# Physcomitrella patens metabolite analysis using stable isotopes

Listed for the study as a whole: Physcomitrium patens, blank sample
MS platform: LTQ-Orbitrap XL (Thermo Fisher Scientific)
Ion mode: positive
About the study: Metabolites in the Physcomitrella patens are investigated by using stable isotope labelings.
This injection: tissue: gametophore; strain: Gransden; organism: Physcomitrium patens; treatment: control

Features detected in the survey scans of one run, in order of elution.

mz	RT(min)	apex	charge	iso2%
188.628	15.21	2.6e4	-	-
188.640	15.21	2.6e4	-	-
578.455	15.21	2.3e4	-	-
170.205	15.21	2.3e4	-	-
713.593	15.21	2.2e4	-	-
578.648	15.21	2.1e4	-	-
170.111	15.21	2.0e4	-	-
170.223	15.21	2.0e4	-	-
170.210	15.21	1.9e4	-	-
170.116	15.21	1.9e4	3	-
340.039	15.21	1.9e4	-	-
578.585	15.21	1.7e4	-	-
188.647	15.21	1.7e4	-	-
578.569	15.21	1.7e4	-	-
188.607	15.21	1.6e4	-	-
188.655	15.21	1.5e4	-	-
182.154	15.21	1.3e4	-	-
170.174	15.24	7.3e4	2	-
358.113	15.24	5.3e4	-	-
170.182	15.24	4.4e4	-	-
339.354	15.24	3.2e4	-	-
170.192	15.24	2.6e4	-	-
170.121	15.24	2.5e4	-	-
339.375	15.24	2.4e4	-	-
280.232	15.24	2.2e4	-	-
197.692	15.24	1.7e4	-	-
339.383	15.24	1.6e4	-	-
195.155	15.26	3.5e4	-	-
280.229	15.26	2.6e4	-	-
281.233	15.26	1.8e4	-	-
578.775	15.26	1.8e4	-	-
312.165	15.29	1.1e5	1	-
196.150	15.29	3.1e4	-	-
115.075	15.29	3.1e4	-	-
342.215	15.29	2.4e4	-	-
133.086	15.29	2.4e4	-	-
235.169	15.29	1.8e4	-	-
633.443	15.29	1.8e4	-	-
196.157	15.32	1.1e5	2	-
479.187	15.32	9.6e4	1	-
957.367	15.32	7.3e4	1	14
288.171	15.32	7.2e4	1	-
195.140	15.32	3.5e4	-	-
559.177	15.32	3.4e4	-	-
408.144	15.32	3.4e4	-	-
330.218	15.32	3.3e4	-	-
195.157	15.32	3.1e4	-	-
195.162	15.32	2.7e4	-	-
479.689	15.32	2.5e4	2	-
195.158	15.32	2.4e4	-	-
195.136	15.32	2.2e4	-	-
195.139	15.32	2.1e4	-	-
389.300	15.32	2.0e4	-	-
195.152	15.34	1.0e5	2	-
195.146	15.34	1.0e5	-	-
180.144	15.34	9.2e4	-	-
195.154	15.34	7.9e4	2	-
195.145	15.34	7.0e4	-	-
242.085	15.34	5.0e4	1	-
389.304	15.34	2.5e4	-	-
389.280	15.34	2.2e4	-	-
195.164	15.34	1.5e4	-	-
158.003	15.37	1.4e5	-	-
306.166	15.37	1.4e5	1	-
490.065	15.37	2.4e4	1	-
411.235	15.37	2.1e4	-	-
220.118	15.40	1.3e5	1	-
238.191	15.40	6.7e4	1	-
406.135	15.40	1.5e4	-	-
170.156	15.43	5.7e4	-	-
414.161	15.46	5.5e4	1	-
379.124	15.46	5.4e4	1	-
361.113	15.46	2.2e4	-	-
180.138	15.50	9.0e4	1	-
416.302	15.50	6.3e4	1	-
634.257	15.50	3.2e4	1	-
610.224	15.50	2.2e4	1	-
602.129	15.50	2.2e4	1	-
269.059	15.50	2.0e4	-	-
281.150	15.50	1.7e4	-	-
445.134	15.50	1.4e4	-	-
316.085	15.54	8.3e4	-	-
388.117	15.54	1.5e4	-	-
243.183	15.58	1.4e5	2	-
440.166	15.58	1.4e5	1	-
359.281	15.58	7.5e4	-	-
485.359	15.58	4.1e4	-	-
135.102	15.58	3.4e4	-	-
163.152	15.58	3.2e4	2	-
333.202	15.58	2.0e4	1	-
233.150	15.58	2.0e4	-	-
325.296	15.58	1.8e4	-	-
180.646	15.58	1.8e4	-	-
163.133	15.62	5.6e4	1	-
460.158	15.62	2.0e4	-	-
302.196	15.66	8.5e4	1	-
361.077	15.66	6.7e4	-	-
119.107	15.66	5.7e4	-	-
112.018	15.66	1.9e4	-	-
189.123	15.66	1.6e4	-	-
